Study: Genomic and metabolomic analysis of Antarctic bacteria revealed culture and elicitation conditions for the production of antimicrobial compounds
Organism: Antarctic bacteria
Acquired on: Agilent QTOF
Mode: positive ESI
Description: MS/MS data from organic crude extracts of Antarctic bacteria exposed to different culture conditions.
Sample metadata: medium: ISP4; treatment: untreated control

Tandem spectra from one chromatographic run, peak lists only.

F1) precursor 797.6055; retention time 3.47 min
59.0463 (2), 72.0794 (1), 86.0931 (1), 89.0582 (1), 253.1503 (1), 310.0376 (1), 310.3529 (1), 352.2158 (1), 442.3723 (1), 444.4881 (1), 463.3072 (1), 534.4702 (1), 571.4780 (1), 585.4526 (1), 634.3504 (1), 639.5199 (1), 640.4999 (1), 684.5349 (1), 688.5641 (2), 765.6124 (1), 797.6096 (100)

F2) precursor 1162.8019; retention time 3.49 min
320.1906 (1), 638.4128 (1), 969.7322 (1), 997.7317 (1), 1052.4098 (1), 1144.7861 (1), 1156.5000 (1), 1162.8104 (100)

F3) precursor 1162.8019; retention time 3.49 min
423.2094 (1), 661.3896 (1), 997.7339 (1), 1074.8356 (1), 1118.7621 (1), 1120.8335 (1), 1157.4883 (1), 1162.8118 (100)

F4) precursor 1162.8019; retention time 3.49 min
123.9332 (1), 614.3464 (1), 643.3980 (1), 656.5306 (1), 656.5626 (1), 692.4006 (1), 701.5825 (1), 755.5889 (1), 759.5063 (1), 820.4554 (1), 902.6356 (1), 902.7078 (1), 1015.7421 (1), 1016.7542 (1), 1116.7775 (1), 1144.8063 (1), 1158.7701 (1), 1162.8129 (100)

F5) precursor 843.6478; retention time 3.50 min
799.6251 (1), 825.6674 (1), 838.6017 (1), 843.6562 (100)

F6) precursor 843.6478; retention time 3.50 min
99.0845 (1), 268.1743 (1), 419.2695 (1), 571.4891 (1), 702.5883 (1), 730.4671 (1), 799.6142 (1), 801.6273 (1), 815.6754 (1), 843.6547 (100)

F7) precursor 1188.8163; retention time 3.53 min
719.6194 (2), 827.5908 (1), 956.3271 (1), 995.7526 (2), 1023.7284 (1), 1185.6823 (1), 1188.8184 (100)

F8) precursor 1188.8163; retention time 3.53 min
437.2216 (1), 446.2710 (2), 647.4579 (1), 665.3452 (1), 838.4719 (1), 950.5414 (1), 1013.6193 (2), 1041.7190 (2), 1041.7529 (1), 1144.7947 (1), 1158.8842 (1), 1171.7792 (1), 1172.8311 (1), 1181.3225 (1), 1182.1547 (1), 1182.4952 (1), 1182.6183 (1), 1186.4664 (1), 1188.8235 (100)

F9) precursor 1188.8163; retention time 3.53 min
157.1229 (1), 233.1585 (1), 364.1771 (1), 388.2318 (1), 435.2060 (1), 491.2695 (1), 546.3353 (1), 548.2933 (1), 601.3588 (2), 614.3454 (1), 624.3609 (1), 691.4330 (2), 780.4971 (1), 795.4835 (1), 820.4402 (1), 821.4781 (2), 838.4620 (1), 853.5064 (1), 895.6341 (1), 1023.7836 (1), 1041.7389 (2), 1145.7798 (1), 1160.8439 (1), 1183.1410 (1), 1185.7953 (1), 1188.8226 (100)

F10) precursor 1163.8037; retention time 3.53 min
549.4598 (1), 623.4529 (1), 658.5292 (2), 1068.0950 (1), 1142.6074 (2), 1163.8101 (100)

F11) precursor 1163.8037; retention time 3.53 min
269.7445 (1), 420.2179 (1), 661.3672 (4), 730.0326 (1), 874.6774 (1), 969.7615 (1), 1016.7371 (1), 1098.7933 (1), 1110.8411 (3), 1136.7577 (1), 1136.7914 (1), 1137.7667 (1), 1156.2266 (1), 1156.3324 (1), 1156.9198 (1), 1160.9720 (1), 1163.8058 (100)

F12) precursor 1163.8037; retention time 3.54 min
89.0601 (2), 314.2021 (1), 332.1865 (4), 363.2855 (1), 389.2472 (1), 427.2940 (4), 432.2469 (2), 479.2917 (1), 507.4510 (1), 539.3349 (1), 550.2951 (4), 575.4842 (1), 602.3536 (3), 627.3799 (2), 643.4073 (3), 647.3641 (1), 649.3422 (2), 661.3849 (8), 662.4033 (3), 679.4113 (4), 800.6116 (2), 801.6088 (2), 802.6195 (1), 840.6264 (3), 841.6272 (1), 856.6924 (1), 970.7201 (1), 998.7148 (2), 999.7084 (2), 1016.7253 (6), 1017.8400 (3), 1139.8129 (1), 1156.3794 (2), 1159.5074 (2), 1163.8096 (100)

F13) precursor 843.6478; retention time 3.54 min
339.8786 (3), 552.5043 (6), 558.3871 (3), 647.6780 (2), 801.6393 (2), 825.6569 (1), 843.6459 (100)

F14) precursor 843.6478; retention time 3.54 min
57.0305 (12), 59.0584 (4), 138.0272 (7), 203.1323 (8), 343.2403 (9), 666.6467 (8), 691.9059 (5), 702.5515 (4), 840.6458 (2), 842.0497 (2), 843.6518 (100)

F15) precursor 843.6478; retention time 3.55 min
87.0455 (20), 119.0660 (13), 164.1088 (13), 185.1280 (4), 366.2455 (12), 573.4819 (12), 620.4876 (5), 641.4101 (1), 782.6220 (1), 799.6150 (24), 817.5938 (13), 826.1520 (4), 843.6492 (100)

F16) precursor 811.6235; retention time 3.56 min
599.4725 (1), 698.5337 (1), 698.5631 (1), 790.8886 (1), 811.6335 (100)

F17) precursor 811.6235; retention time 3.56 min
55.0531 (2), 598.4847 (1), 599.4828 (2), 699.5291 (1), 702.5970 (1), 809.3536 (1), 811.6317 (100)

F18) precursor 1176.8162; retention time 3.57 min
344.2018 (1), 661.3820 (1), 661.4080 (1), 670.3241 (1), 1125.6761 (1), 1176.8228 (100)

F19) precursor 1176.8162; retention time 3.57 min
322.7738 (1), 332.1935 (1), 445.2833 (1), 449.2688 (1), 576.7661 (1), 578.3204 (1), 1132.8325 (1), 1170.2422 (1), 1175.2711 (1), 1176.8265 (100)

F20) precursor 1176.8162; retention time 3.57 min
206.2294 (2), 328.2252 (1), 445.2906 (1), 570.3066 (1), 592.3231 (1), 649.4109 (1), 857.6668 (1), 880.6316 (1), 984.7745 (1), 1029.7581 (1), 1030.7445 (1), 1030.7686 (1), 1132.8110 (1), 1133.8348 (1), 1159.7819 (1), 1169.6388 (1), 1176.8229 (100)

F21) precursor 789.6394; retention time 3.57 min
72.0815 (36), 138.9387 (2), 171.1486 (4), 199.1332 (3), 213.1575 (6), 231.1705 (14), 312.2258 (3), 330.2429 (21), 331.2341 (4), 460.4135 (3), 559.4797 (46), 560.4792 (10), 561.5052 (5), 563.8802 (1), 576.5080 (2), 577.2476 (2), 577.5057 (2), 591.4926 (4), 592.5170 (3), 630.5541 (2), 676.5556 (13), 676.6115 (2), 677.4845 (1), 678.5380 (2), 785.5389 (1), 789.6458 (100)

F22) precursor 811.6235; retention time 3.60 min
317.2717 (1), 483.3395 (1), 599.4888 (1), 697.5480 (1), 699.5586 (1), 700.2448 (1), 798.0825 (1), 807.0436 (1), 811.6270 (100)

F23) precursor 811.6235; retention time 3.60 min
439.7625 (2), 599.4839 (1), 638.4717 (1), 698.5712 (1), 699.5220 (1), 808.2814 (1), 808.8122 (2), 811.6275 (100)

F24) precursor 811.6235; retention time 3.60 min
71.0839 (2), 239.1282 (3), 336.2106 (2), 352.2292 (3), 378.2273 (4), 382.2052 (2), 486.4325 (1), 531.4970 (1), 537.4667 (5), 553.4669 (3), 581.4819 (5), 599.4688 (6), 600.5055 (2), 601.4888 (2), 636.5510 (2), 652.5324 (4), 698.5464 (18), 699.4617 (2), 699.5362 (4), 700.5438 (4), 700.9586 (1), 737.5106 (1), 807.8605 (2), 811.6298 (100)

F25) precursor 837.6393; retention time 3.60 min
579.4841 (1), 692.9332 (2), 724.5624 (3), 725.5412 (1), 833.3743 (1), 837.6424 (100)

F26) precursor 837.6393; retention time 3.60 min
366.1869 (1), 430.9247 (1), 526.4206 (1), 625.4995 (1), 724.5764 (1), 725.5681 (2), 726.5276 (1), 833.6239 (1), 837.6464 (100)

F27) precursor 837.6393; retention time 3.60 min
328.0228 (3), 378.1912 (1), 389.2421 (3), 526.4287 (1), 563.4727 (1), 569.4490 (1), 579.5181 (2), 607.4768 (1), 625.4809 (3), 625.5038 (8), 625.8744 (1), 626.4974 (3), 678.5560 (2), 678.7476 (2), 679.5742 (2), 680.5417 (1), 681.5480 (2), 724.5518 (12), 725.5545 (5), 725.5961 (2), 726.5562 (4), 792.6203 (2), 794.5784 (1), 795.6014 (1), 833.6489 (1), 837.6381 (100)

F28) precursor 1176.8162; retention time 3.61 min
290.1393 (1), 389.2478 (2), 787.6409 (1), 926.3380 (1), 1172.6406 (1), 1172.8893 (1), 1176.8195 (100)

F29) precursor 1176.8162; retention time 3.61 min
177.1382 (1), 616.3674 (2), 705.5577 (3), 808.4489 (2), 886.6446 (1), 939.7226 (3), 1030.7899 (1), 1148.1295 (1), 1170.4156 (1), 1173.8843 (1), 1174.8440 (3), 1176.8226 (100)

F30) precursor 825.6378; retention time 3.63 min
127.1599 (1), 613.4849 (1), 712.5662 (1), 713.5869 (1), 721.5784 (1), 825.6448 (100)

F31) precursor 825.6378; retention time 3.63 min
140.0732 (1), 319.2052 (1), 553.4636 (1), 567.4935 (1), 698.4977 (1), 712.5433 (4), 713.5660 (1), 717.7926 (1), 822.2026 (1), 823.4026 (1), 825.6453 (100)

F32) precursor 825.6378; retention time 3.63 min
72.0838 (4), 140.0657 (3), 223.1475 (2), 250.1423 (2), 455.3949 (2), 481.3973 (3), 500.4085 (4), 539.4877 (1), 551.4805 (1), 567.4860 (2), 567.5107 (2), 580.5513 (1), 595.5140 (2), 596.4742 (2), 599.4648 (2), 613.4780 (2), 614.4762 (1), 653.4645 (1), 666.5408 (3), 666.5724 (2), 667.5430 (4), 668.5408 (2), 694.5566 (3), 698.5543 (3), 699.5244 (2), 712.5573 (22), 713.5524 (10), 713.5946 (3), 714.1664 (1), 714.5915 (3), 721.5933 (3), 722.5809 (1), 781.5994 (1), 783.4666 (1), 808.6261 (1), 825.6445 (100)

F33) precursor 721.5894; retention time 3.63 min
241.2156 (1), 717.8304 (1), 721.5976 (100)

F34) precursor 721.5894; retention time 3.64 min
317.2914 (1), 402.2969 (1), 721.5966 (100)

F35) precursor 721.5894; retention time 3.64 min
85.1013 (1), 119.0658 (1), 386.8839 (1), 387.3329 (1), 437.3186 (1), 717.1731 (1), 717.5189 (1), 718.9612 (1), 721.5952 (100)

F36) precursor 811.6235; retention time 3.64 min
93.0356 (1), 105.1108 (5), 662.5647 (1), 664.1260 (1), 679.5743 (1), 698.5349 (1), 699.5430 (2), 807.0929 (2), 808.9014 (1), 809.0499 (2), 811.6289 (100)

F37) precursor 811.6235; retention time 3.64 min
81.0704 (3), 123.1135 (4), 195.8361 (1), 244.9672 (3), 603.5334 (1), 680.5443 (6), 698.5278 (4), 699.4765 (1), 699.5405 (2), 798.7549 (1), 806.8130 (1), 807.8888 (1), 811.6296 (100)

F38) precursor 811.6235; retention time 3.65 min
59.0528 (3), 146.0542 (1), 263.1406 (3), 378.1971 (2), 426.2149 (3), 430.2793 (3), 437.1273 (1), 501.3954 (3), 553.5124 (3), 554.4728 (4), 555.4391 (5), 580.4711 (4), 599.4706 (2), 642.9706 (2), 652.5451 (5), 654.5161 (5), 695.2411 (1), 698.5433 (6), 698.5688 (5), 699.5479 (13), 700.5743 (4), 741.4512 (8), 767.5978 (2), 785.2378 (1), 796.6013 (4), 806.8474 (1), 811.6281 (100)

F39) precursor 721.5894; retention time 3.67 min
721.4940 (1), 721.5916 (100), 721.7757 (1), 721.8369 (1), 722.0695 (1)

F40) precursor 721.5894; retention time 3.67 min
95.0819 (2), 398.2769 (1), 708.8447 (1), 718.6914 (1), 721.5923 (100)
